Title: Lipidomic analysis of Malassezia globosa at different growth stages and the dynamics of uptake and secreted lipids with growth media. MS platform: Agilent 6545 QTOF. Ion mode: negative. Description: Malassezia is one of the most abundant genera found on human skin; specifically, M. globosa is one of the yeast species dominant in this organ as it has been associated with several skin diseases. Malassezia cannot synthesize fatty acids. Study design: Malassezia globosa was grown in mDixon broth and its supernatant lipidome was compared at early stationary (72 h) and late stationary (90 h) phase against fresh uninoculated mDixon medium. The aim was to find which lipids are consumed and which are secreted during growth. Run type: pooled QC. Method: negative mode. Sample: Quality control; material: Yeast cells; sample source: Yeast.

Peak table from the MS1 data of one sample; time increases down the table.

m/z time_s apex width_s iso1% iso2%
175.022 212 1.1e3 8 - -
368.283 212 1.2e3 5 - -
337.259 213 1.3e3 4 - -
336.256 213 3.2e3 5 - -
435.313 215 2.5e3 4 41 -
955.971 216 1.5e3 9 - -
109.041 216 1.2e3 11 - -
146.965 217 1.2e3 4 - -
221.023 218 1.3e3 4 - -
350.272 218 1.1e3 4 - -
362.271 219 2.7e3 3 30 -
247.028 220 1.1e3 2 - -
175.023 221 1.3e3 3 - -
220.028 221 1.2e3 4 - -
174.828 223 1.5e3 4 - -
473.098 224 1.9e3 4 21 85
268.265 224 1.5e3 4 - -
350.230 224 1.0e3 4 - -
338.253 225 2.8e3 4 - -
356.263 225 2.7e3 4 32 -
647.500 225 2.0e3 3 39 -
380.243 225 1.7e3 4 36 -
426.249 225 2.1e3 3 - -
425.270 225 1.5e3 3 - -
313.293 225 1.1e3 4 - -
375.251 225 3.1e3 3 - -
400.270 225 3.0e3 4 25 -
311.170 225 2.7e3 5 27 -
139.007 225 1.4e3 3 - -
370.214 225 1.2e3 4 - -
421.227 225 1.1e3 3 - -
325.185 226 2.8e3 9 32 -
348.232 226 2.7e3 3 26 -
397.233 226 1.9e3 4 - -
426.267 226 1.7e3 4 - -
399.274 226 1.6e3 3 - -
376.256 226 1.3e3 2 - -
470.275 226 1.2e3 3 - -
451.308 226 2.6e3 3 40 -
565.301 226 1.4e3 3 33 -
114.936 227 1.1e3 7 - -
155.874 228 1.4e3 3 - -
129.021 228 1.0e3 2 - -
107.025 231 1.4e3 4 - -
174.007 232 1.1e3 2 - -
295.229 233 1.5e3 5 - -
221.800 233 1.1e3 5 - -
107.025 236 1.5e3 2 - -
219.029 236 1.1e3 6 - -
130.000 237 1.1e3 2 - -
182.989 237 1.2e3 7 - -
186.007 237 1.1e3 6 - -
220.027 237 1.0e3 7 - -
982.990 239 3.1e3 13 - -
248.025 239 1.2e3 2 - -
879.612 240 1.5e3 4 51 -
174.828 241 1.8e3 10 - -
299.260 241 1.3e3 4 - -
221.024 242 1.2e3 8 - -
175.004 242 1.1e3 2 - -
473.285 243 2.2e3 3 28 -
119.025 243 1.6e3 2 - -
247.026 244 1.1e3 2 - -
176.020 245 1.2e3 9 - -
171.830 245 1.1e3 3 - -
297.226 246 1.5e3 6 - -
225.223 246 1.1e3 4 - -
386.241 247 1.4e3 4 - -
387.237 247 1.4e3 5 42 -
343.231 247 1.6e3 4 - -
384.244 247 1.4e3 3 - -
385.241 247 2.2e3 5 - -
168.836 249 2.6e3 9 - -
284.268 249 1.3e3 3 - -
219.029 250 1.2e3 3 - -
255.233 250 1.1e3 3 - -
129.021 250 1.1e3 5 - -
161.005 251 1.1e3 4 - -
147.009 251 1.1e3 5 - -
315.255 253 2.1e3 5 - -
364.268 254 1.4e3 4 - -
452.283 255 1.7e3 3 - -
423.250 255 1.7e3 4 - -
426.287 255 2.2e3 3 - -
699.533 255 1.5e3 3 51 -
401.267 255 3.3e3 3 - -
677.550 255 2.8e3 3 45 18
374.248 255 2.1e3 2 - -
499.113 255 1.5e3 5 46 97
452.265 255 1.3e3 3 - -
425.289 256 1.3e3 4 - -
382.279 256 1.8e3 5 40 -
406.259 256 1.5e3 4 - -
182.989 257 1.3e3 3 - -
269.213 258 1.3e3 5 - -
157.871 260 1.2e3 2 - -
359.281 260 1.2e3 5 - -
246.027 262 1.1e3 7 - -
403.308 263 1.4e3 5 - -
109.041 263 1.5e3 3 - -
